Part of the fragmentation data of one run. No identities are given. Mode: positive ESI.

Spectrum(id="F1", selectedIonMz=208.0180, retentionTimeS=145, masses=[193.073, 178.050, 165.041, 194.074, 189.039, 192.064, 148.075, 179.053, 180.064, 191.032, 164.037, 166.045, 109.090, 134.051, 132.041, 180.099, 162.093, 150.058], heights=[999, 488, 173, 129, 101, 100, 96, 64, 56, 48, 43, 39, 35, 29, 28, 25, 24, 24])

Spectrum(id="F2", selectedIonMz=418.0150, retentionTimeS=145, masses=[321.018, 378.094, 377.013, 293.017, 331.011, 383.049, 242.076, 304.006, 299.162, 361.005, 277.996, 333.018, 281.065, 340.049, 171.021, 392.045, 305.017, 295.024, 271.015, 275.969, 232.041, 378.009, 401.048, 215.139, 404.109, 392.081, 347.038, 241.070, 277.025, 372.154, 225.030, 304.075, 356.193, 309.017, 258.081, 129.062], heights=[999, 489, 472, 453, 443, 442, 382, 356, 350, 340, 323, 323, 291, 291, 270, 264, 259, 253, 248, 248, 237, 232, 232, 221, 210, 199, 194, 189, 189, 189, 183, 183, 178, 178, 172, 167])

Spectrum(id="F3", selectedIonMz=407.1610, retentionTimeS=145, masses=[322.018, 250.004, 321.016, 277.994, 191.996, 278.123, 246.108, 391.146, 328.964, 248.007, 323.032, 349.012, 322.046, 263.017, 234.004, 246.092, 391.087, 235.983, 166.071, 307.000, 143.067, 236.117, 204.086, 180.103, 295.122, 186.972, 345.998, 304.010, 213.033, 292.986, 276.014, 337.103, 170.972, 262.005, 365.006, 335.036], heights=[999, 486, 460, 369, 325, 320, 267, 218, 179, 172, 165, 154, 152, 149, 147, 131, 123, 121, 117, 115, 112, 112, 108, 102, 100, 92, 88, 86, 84, 82, 80, 72, 70, 70, 70, 68])

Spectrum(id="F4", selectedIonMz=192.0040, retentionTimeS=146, masses=[178.050, 168.063, 153.044, 154.051, 181.034, 165.041, 146.060, 164.072, 126.057, 136.072, 179.053, 177.047, 164.033, 147.068, 137.079, 175.045, 166.039, 117.059, 150.056, 174.051, 125.021, 122.055, 153.013, 120.038, 151.973, 180.173, 118.063, 95.054, 135.032, 176.029, 148.069, 165.054, 116.049, 152.004], heights=[999, 347, 317, 298, 231, 206, 175, 153, 140, 120, 105, 105, 93, 91, 82, 63, 53, 51, 50, 50, 47, 45, 43, 41, 41, 41, 40, 38, 36, 36, 35, 33, 32, 32])

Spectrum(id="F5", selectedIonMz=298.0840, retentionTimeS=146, masses=[266.101, 241.082, 226.052, 122.073, 139.096, 256.985, 281.071, 241.098, 191.986, 257.061, 112.081, 232.990, 279.055, 267.112, 252.031, 280.048, 102.088, 249.096, 261.016, 255.994, 282.098, 282.131, 282.216, 184.054, 180.134, 253.072, 81.068, 123.116, 81.045, 236.129, 261.029, 167.085, 243.108, 252.144, 270.076, 182.048], heights=[999, 137, 85, 82, 68, 59, 57, 54, 54, 53, 51, 51, 51, 50, 50, 48, 47, 46, 45, 44, 37, 37, 37, 35, 34, 33, 32, 32, 32, 29, 29, 29, 28, 28, 28, 27])

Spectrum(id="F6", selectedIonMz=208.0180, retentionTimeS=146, masses=[193.072, 178.050, 165.042, 189.039, 179.053, 192.067, 194.077, 191.034, 171.023, 164.033, 192.056, 133.047, 190.041, 148.077, 179.064, 132.042, 145.046, 167.034], heights=[999, 580, 278, 180, 123, 116, 113, 53, 50, 44, 38, 38, 36, 36, 30, 28, 25, 25])

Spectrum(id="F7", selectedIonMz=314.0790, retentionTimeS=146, masses=[297.080, 271.094, 181.092, 137.066, 246.099, 124.037, 136.061, 277.032, 181.102, 277.008, 187.130, 180.221, 144.006, 130.052, 275.013, 228.020, 249.033, 269.083, 170.096, 219.018, 200.092, 165.957, 236.053, 255.247, 298.167, 282.078, 238.041, 251.992, 181.080, 279.056, 272.076, 180.090, 210.019, 256.073, 296.120, 253.086], heights=[999, 500, 480, 351, 344, 334, 320, 300, 290, 267, 260, 243, 209, 199, 186, 172, 172, 155, 152, 150, 149, 145, 145, 145, 138, 135, 128, 128, 123, 121, 115, 110, 108, 108, 108, 105])

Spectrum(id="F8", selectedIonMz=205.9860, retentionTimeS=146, masses=[188.035, 193.074, 178.050, 144.044, 132.044, 165.044, 160.036, 189.036, 191.037, 179.054, 194.078, 192.065], heights=[999, 649, 426, 183, 164, 143, 116, 81, 80, 77, 62, 51])

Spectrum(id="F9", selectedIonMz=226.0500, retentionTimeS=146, masses=[208.096, 193.074, 178.049, 209.102, 165.041, 182.083, 192.065, 194.078, 166.050, 179.054, 167.057, 154.048, 210.103, 142.905], heights=[999, 463, 347, 160, 158, 71, 70, 52, 47, 46, 44, 29, 24, 23])

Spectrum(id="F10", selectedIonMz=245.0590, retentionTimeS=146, masses=[200.093, 228.085, 201.083, 218.100, 172.063, 201.098, 206.045, 208.096, 158.067, 166.977, 201.071, 202.102, 229.070, 219.085, 173.084, 172.078, 207.023, 200.199, 149.050, 202.081, 208.106, 196.063, 214.073, 199.084, 204.020, 175.063, 229.092, 161.060, 179.047, 146.071, 219.108, 205.057, 188.035, 193.080, 216.075, 202.125], heights=[999, 531, 260, 243, 182, 149, 143, 133, 114, 90, 86, 83, 80, 76, 73, 73, 70, 66, 61, 53, 47, 42, 42, 41, 39, 38, 37, 36, 36, 36, 36, 35, 34, 34, 33, 32])

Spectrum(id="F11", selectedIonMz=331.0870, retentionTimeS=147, masses=[245.114, 270.109, 246.099, 288.121, 228.089, 271.091, 227.056, 255.051, 293.021, 272.075, 256.059, 253.092, 200.091, 273.075, 314.097, 261.037, 291.007, 271.107, 247.103, 133.054, 253.074, 312.069, 254.084, 313.108, 272.094, 242.038, 219.085, 316.077, 272.111, 187.085, 139.052, 254.866, 230.072, 243.103, 201.107, 249.068], heights=[999, 939, 473, 322, 301, 271, 258, 252, 244, 238, 208, 202, 164, 161, 148, 139, 123, 119, 102, 100, 95, 92, 91, 90, 86, 81, 79, 64, 64, 63, 62, 62, 57, 57, 56, 55])

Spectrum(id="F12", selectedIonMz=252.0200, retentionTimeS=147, masses=[162.074, 192.051, 188.054, 234.062, 162.083, 136.061, 236.056, 206.067, 210.067, 193.017, 211.034, 148.056, 212.999, 167.046, 193.047, 195.117, 192.991, 210.123, 183.019, 146.047, 121.006, 182.067, 209.913, 210.040, 152.055, 160.964, 236.097, 183.934, 235.073, 209.996, 209.048, 225.033, 171.055, 206.102, 189.056, 234.031], heights=[999, 661, 506, 476, 467, 465, 441, 347, 209, 164, 139, 129, 126, 116, 112, 105, 104, 103, 94, 90, 89, 84, 83, 82, 81, 80, 76, 75, 71, 70, 67, 66, 65, 65, 61, 61])

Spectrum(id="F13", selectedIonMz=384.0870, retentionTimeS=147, masses=[252.074, 136.062, 234.063, 252.112, 268.103, 253.074, 162.077, 279.046, 345.961, 346.999, 206.067, 188.055, 365.015, 253.729, 234.995, 224.980, 308.988, 345.021, 188.066, 339.131, 269.112, 208.072, 365.084, 301.032, 318.021, 364.041, 304.968, 254.089], heights=[999, 167, 142, 89, 79, 73, 70, 63, 63, 60, 54, 54, 47, 35, 30, 28, 28, 28, 27, 27, 27, 25, 24, 23, 23, 23, 22, 20])

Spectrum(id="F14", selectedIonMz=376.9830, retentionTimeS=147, masses=[263.105, 166.052, 279.136, 337.007, 74.023, 86.097, 206.103, 201.140, 337.180, 264.107, 337.997, 281.023, 317.025, 345.025, 291.005, 265.119, 335.978, 75.027, 246.134, 199.100, 260.009, 309.037, 149.035, 359.109, 249.073, 219.101, 335.014, 296.974, 222.075, 315.041, 359.078, 363.036, 154.983, 218.085, 246.965, 56.052], heights=[999, 594, 359, 347, 258, 198, 198, 197, 185, 172, 165, 136, 136, 109, 106, 106, 103, 102, 102, 101, 100, 96, 92, 90, 88, 83, 80, 80, 78, 77, 76, 71, 70, 70, 70, 68])

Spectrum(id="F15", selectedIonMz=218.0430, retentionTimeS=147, masses=[162.077, 180.088, 136.062, 204.088, 135.068, 87.045, 200.127, 141.012], heights=[999, 284, 218, 193, 70, 41, 28, 23])

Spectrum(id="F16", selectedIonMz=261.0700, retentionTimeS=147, masses=[215.058, 178.085, 233.068, 154.086, 187.062, 196.097, 234.073, 165.056, 242.098, 136.077, 198.115, 179.088, 198.105, 214.110, 155.089, 243.114, 178.971, 164.065, 109.063, 172.094, 232.088, 152.042, 119.048, 150.089, 150.055, 108.078, 219.023, 244.115, 235.062, 170.123, 197.097, 179.976, 197.135, 217.117, 243.061, 223.019], heights=[999, 791, 735, 658, 616, 559, 496, 339, 279, 253, 246, 236, 209, 208, 194, 194, 179, 175, 163, 140, 140, 139, 134, 131, 129, 127, 121, 118, 115, 106, 106, 97, 97, 96, 92, 91])

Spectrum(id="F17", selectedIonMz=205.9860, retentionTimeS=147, masses=[193.072, 188.030, 178.051, 191.033, 188.041, 132.044, 165.044, 167.032, 192.063, 194.074, 179.056, 166.023, 144.047, 178.089, 166.959, 161.053, 116.055, 145.018, 146.020, 193.049, 169.010, 163.080, 189.040, 122.972, 149.057, 178.137, 118.050, 137.065, 177.038, 192.024, 145.048, 151.039, 178.173, 189.059, 136.899, 177.080], heights=[999, 582, 496, 396, 285, 203, 178, 122, 116, 114, 80, 76, 75, 72, 59, 57, 53, 53, 51, 47, 46, 45, 44, 44, 43, 40, 39, 39, 39, 39, 35, 35, 35, 35, 34, 34])

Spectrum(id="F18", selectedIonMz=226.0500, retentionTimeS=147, masses=[208.095, 193.073, 178.049, 209.098, 165.044, 182.079, 184.053, 211.071, 179.057, 165.033, 70.067, 207.026, 215.014, 192.068, 164.035, 183.935, 164.025, 166.043, 197.011, 194.085, 154.051, 194.120, 106.069, 142.901, 167.055, 210.098, 184.017, 210.039, 189.017, 179.117], heights=[999, 318, 236, 134, 106, 84, 48, 44, 42, 41, 40, 34, 31, 29, 28, 26, 26, 25, 24, 24, 24, 24, 23, 23, 22, 22, 22, 21, 21, 20])

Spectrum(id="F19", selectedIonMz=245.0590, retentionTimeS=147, masses=[208.007, 200.092, 166.983, 226.063, 158.079, 206.043, 140.069, 208.096, 144.080, 205.006, 182.083, 228.089, 201.076, 227.108, 228.070, 229.075, 174.058, 218.104, 168.066, 72.937, 214.075, 204.072, 231.037, 188.906, 205.049, 218.062, 188.035, 178.047, 229.029, 130.047, 202.081, 109.028, 199.072, 226.111, 193.058, 209.042], heights=[999, 963, 944, 660, 571, 521, 483, 449, 443, 398, 387, 386, 375, 356, 322, 282, 272, 241, 239, 234, 228, 221, 221, 218, 211, 211, 194, 177, 177, 170, 170, 160, 153, 146, 140, 140])

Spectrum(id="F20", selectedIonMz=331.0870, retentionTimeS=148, masses=[293.023, 246.104, 245.116, 270.110, 271.092, 312.045, 247.977, 253.074, 272.083, 304.140, 247.999, 265.023, 279.969, 294.030, 194.085, 302.072, 288.117, 262.065, 291.008, 210.976, 124.041, 289.015, 190.114, 235.151, 209.004, 124.032, 111.059, 317.070, 202.113, 203.968, 285.168, 273.074, 289.035, 227.060, 249.073, 254.876], heights=[999, 625, 547, 441, 382, 298, 293, 291, 288, 288, 278, 247, 242, 227, 196, 186, 185, 179, 175, 173, 163, 156, 156, 156, 145, 141, 140, 140, 138, 138, 138, 136, 135, 134, 125, 125])

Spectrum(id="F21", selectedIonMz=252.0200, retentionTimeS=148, masses=[210.070, 206.103, 212.052, 236.051, 204.943, 211.021, 210.117, 210.026, 238.072, 162.078, 237.055, 235.051, 181.067, 234.111, 170.977, 192.988, 209.069, 234.059, 175.028, 192.035, 223.060, 236.091, 193.022, 162.096, 196.013, 201.996, 188.053, 235.018, 215.006, 116.073, 136.057, 146.064, 227.100, 155.027, 208.022, 236.028], heights=[999, 649, 315, 269, 250, 233, 231, 222, 217, 206, 204, 180, 165, 148, 140, 135, 135, 121, 121, 119, 119, 119, 117, 112, 112, 112, 110, 103, 102, 99, 96, 95, 93, 91, 91, 89])

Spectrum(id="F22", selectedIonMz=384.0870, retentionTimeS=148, masses=[252.069, 345.014, 304.993, 253.070, 264.017, 136.065, 349.023, 277.031, 162.073, 237.950, 337.015, 198.070, 235.057, 346.986, 241.068, 309.017, 369.013, 323.056, 323.078, 167.891, 352.093, 196.923, 298.981, 347.005, 259.068, 273.045, 303.006, 269.115, 352.135, 265.036, 165.060, 222.098, 363.018, 327.026, 239.075, 365.017], heights=[999, 529, 517, 460, 343, 276, 265, 245, 238, 235, 224, 221, 211, 208, 207, 197, 197, 194, 190, 180, 180, 177, 172, 169, 163, 163, 163, 153, 153, 151, 150, 148, 146, 145, 144, 143])

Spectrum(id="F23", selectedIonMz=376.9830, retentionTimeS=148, masses=[263.106, 166.053, 206.103, 199.107, 337.014, 70.065, 303.102, 232.999, 261.039, 167.131, 303.120, 199.121, 309.024, 217.110, 264.115, 317.019, 280.121, 265.104, 340.171, 212.152, 336.036, 287.036, 335.031, 310.981, 307.036, 347.103, 174.074, 297.966, 265.023, 337.994, 309.005, 74.023, 291.007, 289.022, 178.975, 360.111], heights=[999, 568, 563, 350, 264, 225, 215, 213, 186, 176, 168, 153, 151, 148, 144, 135, 121, 117, 114, 102, 99, 88, 87, 86, 85, 84, 83, 80, 79, 78, 78, 77, 77, 75, 74, 73])

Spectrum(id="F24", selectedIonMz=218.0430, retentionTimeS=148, masses=[162.077, 200.127, 136.061, 180.089, 182.120, 141.008, 204.092, 200.087, 126.057, 218.042, 200.057, 183.069, 95.048, 201.047, 85.052, 179.998, 135.063, 152.097, 196.044, 186.093, 175.059, 196.057, 202.045, 199.048, 133.024, 134.061, 177.086, 133.052, 201.070, 180.068, 180.023, 214.065, 159.122, 204.042, 178.019, 181.001], heights=[999, 431, 259, 216, 203, 201, 133, 131, 99, 97, 87, 78, 71, 70, 68, 66, 65, 61, 60, 59, 58, 54, 47, 46, 46, 44, 44, 43, 42, 42, 41, 41, 41, 41, 40, 40])

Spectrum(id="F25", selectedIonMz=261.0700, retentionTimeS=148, masses=[242.102, 196.097, 154.088, 178.085, 234.078, 198.114, 233.065, 189.060, 81.070, 218.002, 137.060, 244.020, 91.057, 165.054, 206.083, 197.128, 136.077, 147.046, 215.060, 182.077, 164.069, 136.065, 218.100, 215.048, 218.038, 200.892, 235.053, 243.117, 172.097, 244.112, 187.066, 221.042, 220.012, 97.069, 243.103, 164.028], heights=[999, 885, 830, 641, 582, 535, 361, 306, 289, 266, 256, 255, 252, 245, 242, 224, 212, 212, 209, 209, 191, 186, 179, 168, 162, 159, 146, 145, 143, 139, 139, 139, 139, 138, 138, 137])

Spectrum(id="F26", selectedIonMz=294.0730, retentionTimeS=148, masses=[136.061, 122.069, 139.100, 150.078, 131.054, 81.045, 275.056, 167.086, 167.097, 210.978, 252.043, 236.062, 252.006, 267.127, 135.055, 183.027, 254.061, 253.033, 252.119, 133.069, 167.107, 163.092, 151.079, 137.065, 276.052, 280.041, 279.036, 265.154, 208.000, 188.180, 193.038, 162.058, 123.074, 151.101, 119.037, 255.009], heights=[999, 816, 759, 367, 197, 145, 145, 141, 134, 126, 125, 120, 113, 113, 107, 106, 105, 104, 101, 100, 98, 85, 85, 84, 83, 79, 78, 76, 74, 73, 71, 70, 69, 68, 67, 62])

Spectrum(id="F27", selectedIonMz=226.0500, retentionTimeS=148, masses=[192.102, 208.096, 193.072, 178.048, 210.111, 136.076, 165.039, 166.085, 209.099, 193.105, 210.121, 182.080, 192.063, 165.049, 167.060, 194.077, 185.004, 142.049, 142.906, 208.048, 179.060, 185.042, 164.032, 207.025, 159.117, 170.113, 95.045, 140.065, 138.091, 124.020, 148.084, 211.044], heights=[999, 886, 322, 320, 208, 170, 126, 118, 98, 91, 72, 68, 61, 57, 53, 39, 35, 35, 35, 32, 31, 29, 28, 28, 26, 25, 24, 24, 21, 21, 21, 20])

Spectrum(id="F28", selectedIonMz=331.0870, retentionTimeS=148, masses=[293.018, 270.111, 192.962, 246.101, 245.105, 168.032, 190.105, 86.096, 182.072, 247.041, 300.047, 131.003, 228.101, 302.053, 311.033, 254.070, 229.094, 197.932, 250.033, 249.027, 168.074, 188.082, 271.113, 195.926, 188.052, 289.073, 291.004, 304.149, 270.089, 238.064, 271.056, 248.008, 272.071, 290.087, 72.079, 182.086], heights=[999, 645, 477, 399, 374, 368, 356, 332, 294, 256, 241, 235, 224, 210, 209, 195, 194, 192, 191, 185, 180, 174, 172, 168, 165, 162, 161, 159, 157, 156, 156, 155, 147, 147, 146, 144])

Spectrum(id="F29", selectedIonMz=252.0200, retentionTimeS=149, masses=[210.065, 216.027, 206.104, 184.045, 206.074, 139.039, 229.057, 152.068, 215.011, 173.010, 207.086, 209.082, 233.013, 236.018, 210.980, 173.081, 221.049, 217.998, 152.053, 168.008, 237.049, 116.954, 236.053, 221.062, 234.074, 236.106, 181.004, 219.085, 212.012, 170.032, 200.082, 136.067, 196.055, 212.995, 211.055, 207.028], heights=[999, 802, 690, 637, 637, 613, 572, 523, 517, 495, 489, 488, 486, 463, 454, 448, 437, 425, 421, 419, 407, 389, 383, 382, 382, 379, 360, 354, 351, 348, 342, 336, 336, 336, 324, 319])

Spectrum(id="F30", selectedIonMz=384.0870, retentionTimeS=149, masses=[252.080, 155.097, 243.063, 347.000, 252.066, 345.021, 169.958, 306.101, 368.237, 287.078, 304.989, 291.008, 367.139, 304.942, 367.088, 301.950, 148.015, 207.074, 274.098, 136.061, 349.031, 303.007, 337.012, 162.096, 110.066, 253.063, 243.078, 253.079, 252.104, 321.092, 136.076, 223.067, 282.011, 322.993, 182.086, 222.105], heights=[999, 544, 524, 470, 458, 436, 374, 374, 355, 344, 316, 306, 306, 262, 260, 238, 221, 208, 208, 182, 179, 177, 177, 173, 170, 168, 166, 160, 157, 157, 156, 153, 153, 153, 150, 150])

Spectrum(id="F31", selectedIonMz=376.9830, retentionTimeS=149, masses=[263.103, 166.054, 206.105, 315.058, 248.064, 346.111, 337.024, 231.098, 304.110, 303.120, 204.119, 303.109, 358.090, 337.005, 86.097, 309.027, 272.037, 205.098, 361.179, 136.066, 317.020, 199.106, 275.021, 322.035, 313.093, 232.016, 264.105, 358.127, 263.003, 321.026, 201.102, 265.101, 276.999, 340.044, 269.078, 310.024], heights=[999, 685, 513, 360, 340, 326, 302, 289, 260, 257, 255, 244, 224, 218, 216, 211, 206, 204, 194, 194, 191, 176, 168, 151, 149, 143, 139, 139, 137, 133, 131, 129, 129, 126, 125, 124])

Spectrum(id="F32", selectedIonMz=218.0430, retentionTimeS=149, masses=[162.077, 190.050, 201.053, 202.057, 200.059, 200.127, 182.038, 180.088, 204.092, 199.068, 156.108, 135.071, 157.054, 183.111, 136.060, 143.038, 146.075, 159.070, 179.064, 183.934, 182.110, 174.058, 179.011, 102.049, 126.055, 178.069, 175.071, 179.031, 163.064, 162.090], heights=[999, 569, 525, 438, 380, 373, 352, 316, 306, 284, 250, 247, 218, 196, 191, 172, 161, 161, 161, 159, 157, 155, 154, 150, 142, 141, 140, 140, 129, 127])

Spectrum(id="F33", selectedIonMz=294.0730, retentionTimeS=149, masses=[139.097, 122.073, 167.093, 150.075, 81.046, 136.062, 252.112, 131.052, 225.086, 209.058, 267.125, 123.080, 210.038, 123.072, 207.991, 251.963, 256.042, 196.061, 265.078, 181.108, 174.110, 83.048, 140.103, 209.099, 145.062, 158.081, 175.111, 277.059, 204.115, 180.056, 231.121, 236.108, 269.144, 262.093, 152.065, 252.088], heights=[999, 785, 274, 211, 181, 115, 103, 97, 92, 91, 87, 78, 73, 71, 71, 70, 64, 63, 56, 54, 51, 48, 47, 47, 46, 46, 43, 42, 41, 39, 39, 38, 37, 36, 34, 32])

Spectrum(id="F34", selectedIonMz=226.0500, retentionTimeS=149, masses=[192.103, 208.097, 193.073, 178.048, 136.076, 166.087, 165.042, 210.113, 209.098, 193.103, 182.077, 179.055, 207.030, 192.065, 138.054, 193.044, 188.035, 124.893, 167.057, 208.022, 166.046, 137.076, 167.095], heights=[999, 922, 372, 293, 181, 158, 154, 144, 112, 107, 55, 45, 32, 28, 27, 26, 24, 24, 23, 22, 22, 21, 20])

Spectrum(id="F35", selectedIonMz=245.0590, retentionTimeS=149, masses=[208.017, 231.029, 206.041, 228.022, 188.027, 141.108, 201.012, 163.092, 208.095, 203.031, 170.039, 166.981, 190.010, 199.061, 228.082, 175.037, 189.997, 185.973, 146.058, 229.066, 231.079, 201.075, 168.024, 173.087, 212.090, 169.022, 199.127, 214.063, 147.041, 218.068, 186.029, 198.025, 220.062, 199.040, 171.020, 226.107], heights=[999, 586, 528, 437, 351, 251, 237, 229, 220, 215, 205, 195, 186, 185, 175, 160, 145, 144, 140, 137, 135, 128, 127, 124, 122, 120, 118, 112, 108, 107, 107, 106, 104, 102, 98, 98])

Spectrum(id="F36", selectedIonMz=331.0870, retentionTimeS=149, masses=[293.022, 313.113, 291.007, 314.156, 227.055, 314.070, 227.076, 270.105, 289.020, 241.867, 248.003, 313.061, 294.027, 287.096, 201.989, 245.114, 205.066, 219.970, 290.050, 246.098, 296.054, 249.092, 302.060, 274.977, 312.101, 249.045, 249.133, 265.025, 275.965, 245.986, 250.013, 254.872, 218.997, 70.064, 204.008, 215.976], heights=[999, 654, 558, 472, 463, 454, 437, 437, 412, 410, 406, 375, 373, 338, 301, 297, 294, 292, 282, 281, 280, 274, 257, 231, 230, 227, 225, 216, 216, 207, 207, 207, 203, 198, 198, 198])

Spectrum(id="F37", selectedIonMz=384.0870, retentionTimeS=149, masses=[252.073, 194.079, 248.948, 136.060, 259.022, 265.095, 323.084, 365.015, 303.011, 346.017, 280.036, 369.101, 322.120, 345.959, 342.110, 201.872, 342.129, 277.025, 235.991, 139.078, 347.006, 213.981, 281.081, 331.058, 370.156, 205.034, 345.024, 251.144, 268.097, 304.942, 253.081, 289.975, 293.079, 232.018, 368.079, 368.119], heights=[999, 869, 274, 260, 254, 225, 211, 208, 200, 183, 177, 171, 153, 150, 146, 141, 141, 137, 135, 124, 124, 119, 119, 115, 115, 112, 112, 111, 110, 106, 105, 103, 103, 101, 98, 97])

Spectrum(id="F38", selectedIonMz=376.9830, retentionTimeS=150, masses=[263.105, 204.122, 206.103, 166.054, 344.134, 174.077, 319.002, 199.103, 205.129, 265.102, 132.065, 338.014, 155.157, 359.006, 337.030, 144.101, 264.103, 70.063, 74.023, 339.030, 249.029, 204.086, 337.005, 309.020, 277.034, 275.022, 86.093, 361.018, 236.041, 265.998, 360.100, 187.977, 361.140, 257.047, 171.982, 174.971], heights=[999, 885, 552, 282, 164, 150, 138, 135, 133, 126, 125, 119, 119, 113, 113, 110, 99, 90, 90, 88, 82, 81, 79, 75, 72, 70, 69, 66, 65, 65, 65, 63, 63, 63, 63, 61])

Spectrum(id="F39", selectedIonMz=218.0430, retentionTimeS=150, masses=[200.128, 126.055, 162.080, 182.114, 141.010, 144.069, 108.043, 201.040, 164.105, 132.062, 204.092, 136.067, 199.056, 138.041, 136.056, 144.059, 145.070, 159.017, 179.035, 202.051, 148.090, 186.119, 148.065, 147.083, 178.014, 190.089, 136.111, 130.053, 110.036, 200.049, 202.136, 204.068, 163.004, 181.005, 164.070, 128.044], heights=[999, 542, 317, 302, 210, 205, 196, 192, 187, 159, 151, 140, 135, 123, 119, 116, 115, 112, 111, 110, 106, 105, 100, 97, 94, 88, 86, 84, 82, 81, 76, 75, 74, 73, 70, 69])

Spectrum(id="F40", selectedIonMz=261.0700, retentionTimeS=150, masses=[234.079, 218.138, 248.025, 178.048, 218.003, 245.047, 242.062, 235.060, 244.056, 204.125, 217.052, 158.117, 208.017, 204.058, 201.033, 207.029, 221.037, 230.111, 239.052, 207.057, 198.038, 190.024, 162.056, 242.079, 221.010, 175.120, 244.002, 137.060, 170.043, 165.049, 164.026, 205.051, 232.103, 176.064, 218.015, 176.028], heights=[999, 756, 485, 407, 402, 394, 386, 344, 323, 319, 319, 230, 216, 216, 201, 196, 194, 184, 180, 176, 175, 167, 162, 161, 159, 155, 151, 148, 148, 146, 146, 145, 144, 143, 137, 134])

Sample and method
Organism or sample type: Lecanicillium psalliotae
Mass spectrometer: Xevo TQ MS
Medium: brown rice
Strain: H35
Title: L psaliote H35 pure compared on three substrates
